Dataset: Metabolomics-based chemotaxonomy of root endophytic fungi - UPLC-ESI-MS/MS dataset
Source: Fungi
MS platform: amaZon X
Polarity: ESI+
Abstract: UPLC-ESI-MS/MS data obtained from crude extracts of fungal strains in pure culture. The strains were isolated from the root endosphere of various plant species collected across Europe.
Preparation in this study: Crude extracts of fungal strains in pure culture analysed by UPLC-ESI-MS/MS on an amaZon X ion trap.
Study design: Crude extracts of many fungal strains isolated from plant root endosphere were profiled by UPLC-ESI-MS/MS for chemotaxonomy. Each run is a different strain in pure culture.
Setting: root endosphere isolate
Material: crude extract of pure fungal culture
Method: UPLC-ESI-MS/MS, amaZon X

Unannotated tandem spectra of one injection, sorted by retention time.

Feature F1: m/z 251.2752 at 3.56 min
# above 30% of base peak
232.0255, 232.9995
# 5-30%
138.9289, 144.9924, 163.0138, 175.0658, 187.0493, 205.0614, 206.9738, 209.0286, 215.0768, 218.9809, 231.0753, 234.0643

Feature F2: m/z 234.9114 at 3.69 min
# above 30% of base peak
130.9855, 133.0196, 138.9841, 147.1139, 157.0780, 159.0706, 175.0406, 185.0343, 189.0356, 191.0842, 203.0262, 206.9923, 217.0943
# 5-30%
176.0583

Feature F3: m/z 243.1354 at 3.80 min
# above 30% of base peak
142.9895, 182.9856
# 5-30%
143.9693, 194.9605, 222.9827, 224.0764
# below 5%
183.9702

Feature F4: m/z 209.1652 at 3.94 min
# above 30% of base peak
167.0071
# 5-30%
120.9812, 152.9183, 153.1076, 168.0840, 177.1492, 181.0348, 190.8602

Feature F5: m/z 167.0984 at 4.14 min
# above 30% of base peak
137.9479

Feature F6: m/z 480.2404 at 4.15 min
# above 30% of base peak
167.0310, 209.0110, 227.0106, 470.9927, 472.0053
# 5-30%
168.0029, 210.0390, 348.9922, 357.9942, 366.4463, 366.9729, 444.9578, 462.9519, 471.4420

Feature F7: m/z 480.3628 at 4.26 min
# above 30% of base peak
167.0151, 208.9709, 470.9657, 472.0056
# 5-30%
167.9970, 210.0137, 227.0309, 349.0251, 357.9986, 366.9897, 463.0302, 463.5495, 471.4875, 472.5109

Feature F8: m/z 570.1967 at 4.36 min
# above 30% of base peak
533.9301, 551.9404
# 5-30%
506.0055, 507.9525, 509.0204, 535.0132, 535.9525, 550.9108, 552.3757, 552.9373, 553.9320
# below 5%
472.0653, 489.9431, 507.0216

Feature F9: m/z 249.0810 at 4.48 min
# above 30% of base peak
230.9715
# 5-30%
114.0946, 131.0756, 148.1184, 189.0812, 189.9716, 190.1432, 202.9955, 204.8948, 207.0365, 214.9834, 218.9646, 228.8650, 231.9768

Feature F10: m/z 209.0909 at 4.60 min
# above 30% of base peak
167.0496, 190.9782
# 5-30%
120.0529, 147.0477, 148.8655, 165.9280, 180.9646, 189.0627, 189.9915, 203.1599

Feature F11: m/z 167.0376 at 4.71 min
# above 30% of base peak
106.0629, 122.1529, 123.0554
# 5-30%
111.0839, 134.9283, 137.0528, 139.0528, 148.9283

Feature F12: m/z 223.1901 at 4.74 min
# above 30% of base peak
147.0760, 183.0593, 203.1061, 203.9403
# 5-30%
119.1101, 134.0453, 163.0844, 165.0833, 175.0128, 178.0618, 180.9365, 194.0225, 200.8042, 205.1746

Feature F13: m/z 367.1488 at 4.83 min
# above 30% of base peak
316.9558, 334.9463
# 5-30%
317.9615, 335.9353, 348.9469

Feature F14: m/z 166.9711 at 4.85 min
# above 30% of base peak
103.0219, 121.9887, 123.1006, 147.9904, 164.9203

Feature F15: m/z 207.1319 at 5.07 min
# above 30% of base peak
132.9570, 147.0216, 149.0541, 170.9907, 176.0514, 177.1467, 187.0214, 189.0220, 193.0216
# 5-30%
193.8555

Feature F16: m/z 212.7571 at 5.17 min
# above 30% of base peak
139.0017, 169.0332, 195.0187
# 5-30%
163.0036, 167.0783, 169.9822

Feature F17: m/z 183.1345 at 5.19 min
# above 30% of base peak
124.9948, 163.1450, 163.8647, 165.0584
# 5-30%
113.9277, 139.1159, 148.9279, 151.0532

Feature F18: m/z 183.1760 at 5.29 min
# above 30% of base peak
163.0082
# 5-30%
141.9589, 164.0841, 165.0327
# below 5%
111.1154, 113.9904

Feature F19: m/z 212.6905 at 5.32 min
# above 30% of base peak
138.9883, 169.0165, 195.0500
# 5-30%
151.0194, 154.9811, 162.9762, 167.0273, 170.0089
# below 5%
195.9521

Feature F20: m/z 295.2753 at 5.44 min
# above 30% of base peak
181.9474, 262.1254, 270.1838, 275.0801, 277.0637, 277.9931, 279.9497
# 5-30%
178.0194, 194.9851, 247.1523, 262.9699, 269.9005, 275.8583, 276.1055

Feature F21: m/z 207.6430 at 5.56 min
# above 30% of base peak
135.0839, 153.0614, 177.0201

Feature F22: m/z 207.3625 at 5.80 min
# above 30% of base peak
148.9594, 163.0813, 164.9911, 167.0218, 178.1156, 187.0846, 190.9281, 198.8343
# 5-30%
130.0407, 144.9585, 146.9859, 188.9898

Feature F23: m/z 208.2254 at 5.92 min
# above 30% of base peak
103.0841, 123.0925, 133.0218, 148.9910, 163.0844, 178.9589, 180.9279
# 5-30%
152.9853, 160.0836, 175.0484

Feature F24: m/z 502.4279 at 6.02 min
# above 30% of base peak
263.0032, 441.1450
# 5-30%
277.0879, 285.0422, 442.1344

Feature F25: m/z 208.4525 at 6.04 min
# above 30% of base peak
118.8347, 133.0555, 150.0638, 151.0530, 153.0920, 165.1469, 167.0100, 173.9100, 178.9854, 188.0531, 188.9986, 193.0244
# 5-30%
108.9900, 194.0530

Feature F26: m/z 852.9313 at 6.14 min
# above 30% of base peak
706.3603, 707.3529
# 5-30%
398.2968, 399.3182, 708.3508

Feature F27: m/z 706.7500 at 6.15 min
# above 30% of base peak
398.2526, 560.3006, 561.2694
# 5-30%
380.2545, 399.2557
# below 5%
562.3074

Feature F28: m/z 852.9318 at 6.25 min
# above 30% of base peak
706.4144, 707.3462
# 5-30%
398.2929, 399.2718, 708.3527

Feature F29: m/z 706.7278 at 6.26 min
# above 30% of base peak
398.2527, 560.3100, 561.2863
# 5-30%
380.2249, 399.3026, 562.3679

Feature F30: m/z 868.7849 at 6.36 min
# above 30% of base peak
706.4012, 707.3669, 722.3973
# 5-30%
398.3040, 399.3335, 708.3809, 723.3909, 866.4615
# below 5%
724.3384, 848.3570, 851.4923

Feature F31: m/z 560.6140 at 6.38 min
# above 30% of base peak
207.0030, 398.2656, 399.2872
# 5-30%
321.1496, 337.1581, 380.2612, 515.1194, 517.0312, 527.0352, 528.9894, 541.0947, 541.8940, 542.9980, 544.0488

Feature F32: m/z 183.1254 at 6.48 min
# above 30% of base peak
150.0844, 154.0388, 163.0788, 164.0841, 164.9904, 167.1780
# 5-30%
108.1040, 138.8955, 141.8896, 152.9906, 154.9226, 160.9890

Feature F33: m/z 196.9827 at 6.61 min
# above 30% of base peak
123.0219, 128.0891, 135.1287, 140.9281, 146.0225, 155.0841, 164.9879, 166.8343, 177.1604, 178.9629, 194.8344
# 5-30%
137.0844, 153.1469

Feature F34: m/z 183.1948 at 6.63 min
# above 30% of base peak
141.8983, 146.9595, 163.0003, 179.0405
# 5-30%
121.0302, 151.9590, 153.1808, 166.8654

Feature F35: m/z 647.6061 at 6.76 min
# above 30% of base peak
603.2047, 604.1853, 629.2256
# 5-30%
500.2267, 506.2967, 557.2745, 575.2610, 585.2136, 601.2816, 611.2465, 619.3000, 630.2751, 631.3116
# below 5%
586.1213

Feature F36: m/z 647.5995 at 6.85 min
# above 30% of base peak
603.2379, 604.2626, 629.2301, 630.2208
# 5-30%
500.2009, 557.2485, 558.2712, 575.2484, 585.1734, 601.2686, 602.3848, 605.2560, 611.1982, 619.2816

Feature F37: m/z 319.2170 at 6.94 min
# above 30% of base peak
286.9133
# 5-30%
287.9263, 304.9350

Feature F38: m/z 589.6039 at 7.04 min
# above 30% of base peak
322.0712, 393.1778
# 5-30%
181.0590, 209.0491, 210.0614, 268.0867, 294.0172, 323.0791, 365.1410, 381.1464, 392.7153, 394.1794
# below 5%
293.1949, 476.1824

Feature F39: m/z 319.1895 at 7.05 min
# above 30% of base peak
286.9255
# 5-30%
287.9586, 301.0460, 304.9165

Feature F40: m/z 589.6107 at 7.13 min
# above 30% of base peak
322.0958, 323.0959, 393.1544
# 5-30%
181.0704, 209.0453, 268.0928, 294.0828, 381.1403, 382.2135, 393.9554, 394.1700, 476.2708

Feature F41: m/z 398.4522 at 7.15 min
# above 30% of base peak
126.0710, 157.0896, 161.2100, 174.9697, 200.9596, 253.0443, 254.1467, 271.1719, 326.2718, 327.1917, 328.2378, 339.0844, 368.9327, 383.2047

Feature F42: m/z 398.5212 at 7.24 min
# above 30% of base peak
135.0219, 151.0844, 170.9935, 253.1037, 255.2640, 327.2495, 331.0221, 332.1128, 339.2048, 355.2126, 368.0638, 380.2089, 382.2333, 383.2141

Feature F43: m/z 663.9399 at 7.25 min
# above 30% of base peak
619.2189, 647.2487
# 5-30%
573.1853, 601.2006, 603.2241, 607.3681, 617.2319, 618.2543, 620.1810, 627.2947, 635.2346, 645.2730, 648.2573, 653.1047

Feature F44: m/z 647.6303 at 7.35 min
# above 30% of base peak
603.2457, 629.2693
# 5-30%
557.2714, 575.2129, 585.2701, 586.2017, 601.2477, 602.3113, 604.2038, 611.2070, 619.3172, 620.3051, 630.2870, 631.2537

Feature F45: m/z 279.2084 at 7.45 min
# above 30% of base peak
155.0042, 177.0685, 223.1158, 233.1306, 261.0999
# 5-30%
121.0663, 125.0692, 137.0262, 152.9866, 163.0883, 166.9973, 191.0452, 205.1138, 234.0918

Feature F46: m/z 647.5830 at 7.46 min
# above 30% of base peak
603.2343, 604.2309, 629.2461
# 5-30%
557.2720, 558.2727, 575.2584, 585.2384, 601.3101, 611.2373, 617.1540, 618.2032, 619.2918, 630.2479, 631.2353

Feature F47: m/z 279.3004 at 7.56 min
# above 30% of base peak
155.0194, 166.9806, 177.0786, 205.0990, 223.0669, 233.1347, 261.1223
# 5-30%
109.0462, 125.0970, 151.0764, 152.9943, 175.1335, 191.0444, 195.0763

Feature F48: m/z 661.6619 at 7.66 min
# above 30% of base peak
617.2824, 618.2268, 629.2535
# 5-30%
557.3098, 585.2556, 586.1823, 601.3071, 602.2751, 611.2600, 630.2279, 633.2880, 643.2366
# below 5%
612.2935, 644.3040

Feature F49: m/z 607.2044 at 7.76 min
# above 30% of base peak
589.2065, 590.1910
# 5-30%
322.1381, 393.1435, 534.2660, 579.2914
# below 5%
495.1979, 506.1812, 580.2626

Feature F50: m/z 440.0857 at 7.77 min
# above 30% of base peak
338.0415
# 5-30%
289.9920, 310.9681, 321.0493, 339.0959, 354.0562, 374.0729, 392.0832, 393.0807, 394.1488, 404.0618, 405.1192, 412.0925, 422.1091

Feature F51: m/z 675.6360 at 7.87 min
# above 30% of base peak
631.2714, 632.2568, 657.3044
# 5-30%
534.2288, 585.2766, 586.2915, 603.2479, 613.2209, 629.3129, 633.2772, 639.2968, 647.2780, 658.3098
# below 5%
640.2918

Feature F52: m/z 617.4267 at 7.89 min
# above 30% of base peak
322.0927, 421.1649, 586.9669
# 5-30%
209.0421, 294.1422, 296.1381, 323.0523, 393.2164, 394.1718, 409.1733, 422.1455, 554.9460, 558.9709, 603.9823

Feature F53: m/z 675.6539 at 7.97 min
# above 30% of base peak
631.2674, 632.2842, 657.2910
# 5-30%
415.2318, 528.2657, 585.2958, 586.3390, 603.2845, 613.2417, 629.3191, 639.2897, 647.3101, 658.2770, 659.3212

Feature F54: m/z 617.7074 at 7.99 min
# above 30% of base peak
322.1197, 421.2166, 586.9286
# 5-30%
209.0311, 323.1354, 393.2010, 422.2238, 554.9261, 558.9490, 587.9552, 603.9932, 604.9817
# below 5%
181.1049, 534.2111

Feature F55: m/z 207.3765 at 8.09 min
# above 30% of base peak
107.0749, 109.0807, 135.0356, 149.0692, 163.0705
# 5-30%
107.9844, 110.9661, 121.0736, 122.9306, 135.9442, 150.0865, 177.1113, 178.0139, 189.0225

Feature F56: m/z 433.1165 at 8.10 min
# above 30% of base peak
206.9936
# 5-30%
208.0139, 209.0111, 227.0378, 350.0579, 368.0799, 396.1340, 399.0247, 413.1465, 414.1200
# below 5%
415.1926

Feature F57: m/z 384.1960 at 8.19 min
# above 30% of base peak
352.0634
# 5-30%
230.0225, 234.0491, 269.0344, 301.0802, 306.0521, 324.0812, 325.0264, 334.0980, 353.0745, 364.2068, 366.0596, 367.1390, 370.0172

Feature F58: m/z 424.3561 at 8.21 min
# above 30% of base peak
274.0589, 281.0091, 381.0431, 405.1982, 406.1299, 407.1418
# 5-30%
255.0685, 322.0101, 338.9884, 348.9980, 376.1240, 378.9846, 382.1544, 392.0623

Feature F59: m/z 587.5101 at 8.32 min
# above 30% of base peak
555.0112
# 5-30%
555.9781, 556.9850, 572.9359, 573.9203

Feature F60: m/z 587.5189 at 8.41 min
# above 30% of base peak
554.9688, 555.9398
# 5-30%
443.9257, 480.9022, 556.9773, 569.1528, 573.0179
# below 5%
322.1276, 481.9630, 528.9583

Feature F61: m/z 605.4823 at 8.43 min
# above 30% of base peak
575.0048, 586.9921, 587.9799
# 5-30%
545.0266, 573.0209, 573.9661, 589.0328
# below 5%
506.3005

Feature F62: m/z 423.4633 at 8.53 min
# above 30% of base peak
310.9777, 379.0648, 405.1430, 407.2194
# 5-30%
309.1001, 377.1253, 378.0906, 380.1118, 381.0206, 382.1091, 387.0965, 393.0314, 404.1446, 406.0775

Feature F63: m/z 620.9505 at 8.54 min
# above 30% of base peak
588.9632, 589.9779
# 5-30%
545.0498, 545.9961, 546.9623, 561.0000, 587.0234, 587.9742, 590.9540
# below 5%
548.0162, 556.9417, 562.0570

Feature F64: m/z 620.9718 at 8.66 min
# above 30% of base peak
587.0023, 588.9504, 589.9724
# 5-30%
421.2143, 534.2341, 535.1447, 544.9644, 545.9705, 547.0082, 560.9865, 577.0003, 587.9969, 600.9777, 603.1324

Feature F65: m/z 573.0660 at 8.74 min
# above 30% of base peak
540.9910, 541.9933, 554.9948, 555.9503
# 5-30%
458.0220, 499.0031, 513.0114, 525.9785, 526.9824, 539.9941, 542.9683, 545.0480, 545.9858, 556.9804

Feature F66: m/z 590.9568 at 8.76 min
# above 30% of base peak
214.0128, 232.0942, 233.1770, 332.1707, 360.1556, 531.0012, 557.0031, 557.9803, 558.9636, 573.1588, 574.2255
# 5-30%
234.0891, 322.0524, 528.9999

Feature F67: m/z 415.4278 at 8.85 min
# above 30% of base peak
119.0618, 295.0148
# 5-30%
120.0390, 127.0082, 133.0253, 246.9592, 259.0096, 277.0462, 279.0824, 397.1054, 398.1278
# below 5%
115.0306, 151.0846

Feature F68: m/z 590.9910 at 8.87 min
# above 30% of base peak
559.0094, 559.9722
# 5-30%
391.1243, 515.0027, 516.0430, 529.0032, 547.0520, 548.0032, 557.0018, 558.0428, 573.0170
# below 5%
322.1218, 541.0158, 560.9366

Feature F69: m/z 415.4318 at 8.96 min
# above 30% of base peak
119.0471, 295.0024
# 5-30%
120.1312, 126.9830, 133.0398, 246.9941, 258.9845, 276.9653, 277.9558, 279.0547, 287.0395, 298.9775, 397.0440
# below 5%
286.0838

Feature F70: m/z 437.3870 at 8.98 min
# above 30% of base peak
303.0222, 419.0849
# 5-30%
284.9873, 323.1445, 327.0224, 390.1385, 390.9839, 394.0049, 395.0016, 396.0849, 404.9714, 406.9646, 418.0483, 420.1653

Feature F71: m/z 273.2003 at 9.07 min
# above 30% of base peak
257.9709
# 5-30%
215.1154, 216.8965, 229.9142, 236.0845, 242.8650, 243.9905, 254.9770, 259.0081
# below 5%
227.8643, 230.1256

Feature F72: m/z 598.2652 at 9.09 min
# above 30% of base peak
554.9138, 555.9052, 568.9711, 569.9161
# 5-30%
551.8986, 552.9054, 556.9475, 567.0476, 567.8699, 570.8385, 580.8463, 581.9194, 582.9288, 583.8693

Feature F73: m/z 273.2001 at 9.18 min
# above 30% of base peak
220.1155, 229.9329, 236.2102, 254.1322, 254.8359, 257.9736
# 5-30%
198.9593, 205.0302, 212.9164, 217.2243, 230.0794, 253.0669, 255.1186, 255.9575

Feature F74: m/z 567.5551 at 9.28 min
# above 30% of base peak
318.1929, 550.2195
# 5-30%
214.0399, 215.0085, 232.0578, 319.2016, 421.1749, 549.2375, 551.1996
# below 5%
233.0778

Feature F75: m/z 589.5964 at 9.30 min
# above 30% of base peak
443.2175, 461.2965, 544.2580, 545.2847, 572.2216
# 5-30%
325.0729, 330.1931, 357.1422, 421.2542, 442.2506, 444.2394, 462.1888, 556.9193, 573.2378

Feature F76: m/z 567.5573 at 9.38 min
# above 30% of base peak
318.1796, 550.2554
# 5-30%
214.0385, 215.0616, 232.0635, 319.2039, 421.2021, 549.3069, 551.2387
# below 5%
439.2251, 456.2105

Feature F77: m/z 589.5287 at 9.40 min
# above 30% of base peak
443.2429, 461.2845, 484.2218, 529.0157, 544.2954, 545.2100, 552.2521, 557.0117, 558.9758, 570.1748, 572.2357
# 5-30%
462.2455, 530.0148, 571.2454

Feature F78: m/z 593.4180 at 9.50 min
# above 30% of base peak
251.0699, 287.0487, 289.2217, 453.2610, 471.2557, 489.2195, 521.2958, 539.2314, 557.1996, 558.9675, 575.1978
# 5-30%
183.0434, 558.2516, 559.9465

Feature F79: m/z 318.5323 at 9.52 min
# above 30% of base peak
282.1855, 283.0680, 289.1589, 300.1812, 301.0770
# 5-30%
111.1394, 152.9974, 163.0240, 187.0130, 244.9502, 248.9832, 257.1616, 265.0523, 290.0571

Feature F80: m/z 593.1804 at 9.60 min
# above 30% of base peak
287.0026, 289.2195, 342.1833, 343.1395, 453.1849, 471.2179, 489.2130, 539.1758, 557.2148, 560.0331, 575.1566
# 5-30%
250.9712, 521.2169, 573.2170

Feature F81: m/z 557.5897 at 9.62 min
# above 30% of base peak
524.9576, 525.9465, 538.9902
# 5-30%
259.0021, 271.9724, 273.0233, 286.9713, 512.9841, 526.9882, 540.0187, 540.9776

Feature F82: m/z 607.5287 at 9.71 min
# above 30% of base peak
197.0258, 247.0725, 265.0910, 289.2434, 301.0614, 467.2299, 485.2134, 503.2059, 535.2483, 553.2346, 571.2701, 589.2516
# 5-30%
229.0449, 559.2299

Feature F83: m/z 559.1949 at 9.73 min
# above 30% of base peak
259.0028, 271.9759, 273.0016
# 5-30%
190.9830, 259.9929, 273.9623, 286.9362, 455.2404, 475.0124, 513.0182, 514.0382, 523.2528, 526.9478, 540.9470

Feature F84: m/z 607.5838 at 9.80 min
# above 30% of base peak
196.9323, 247.0195, 264.9972, 289.1536, 301.0602, 467.2484, 485.2206, 553.2437, 571.3008, 589.2469
# 5-30%
283.0705, 484.9106, 503.3141, 554.1168

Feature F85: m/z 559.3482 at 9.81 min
# above 30% of base peak
258.9670, 271.9807, 272.9758
# 5-30%
190.9902, 259.9613, 455.2376, 456.2960, 475.0298, 513.0353, 523.2026, 524.2192, 526.9659, 540.9885
# below 5%
243.9906

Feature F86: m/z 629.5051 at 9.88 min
# above 30% of base peak
611.2477, 612.2501
# 5-30%
304.0082, 305.0060, 321.9976, 322.9870, 525.2653, 526.3103, 593.2773, 594.2449, 613.2657
# below 5%
287.0315

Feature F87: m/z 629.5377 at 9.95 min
# above 30% of base peak
611.2312, 612.2366
# 5-30%
304.0358, 305.0624, 322.0718, 323.0649, 525.2711, 526.2128, 593.2476, 594.2703
# below 5%
287.0390, 613.1777

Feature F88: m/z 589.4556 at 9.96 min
# above 30% of base peak
264.9894, 289.1580, 301.0148, 467.2071, 485.2066, 553.2791, 556.9377, 558.9899, 571.3274
# 5-30%
196.9729, 322.1348, 393.1529, 443.2915, 519.0258

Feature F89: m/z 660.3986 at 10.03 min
# above 30% of base peak
353.9173, 643.2747
# 5-30%
309.9651, 354.9427, 408.1013, 412.2711, 503.2214, 556.1200, 557.1738, 629.2209, 629.7994, 630.0616, 642.2448, 644.2541

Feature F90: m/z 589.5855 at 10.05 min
# above 30% of base peak
556.9525, 557.9590, 571.2499
# 5-30%
197.0583, 271.2085, 289.1382, 301.0624, 322.0682, 467.1874, 529.9193, 535.2703, 546.9684, 553.1915, 559.0287

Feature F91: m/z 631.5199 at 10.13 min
# above 30% of base peak
232.0298, 275.2377, 612.2434, 614.2829, 615.2337
# 5-30%
214.0382, 317.1859, 331.1817, 386.2006, 402.1830, 485.2227, 487.2331, 613.3588, 616.2649
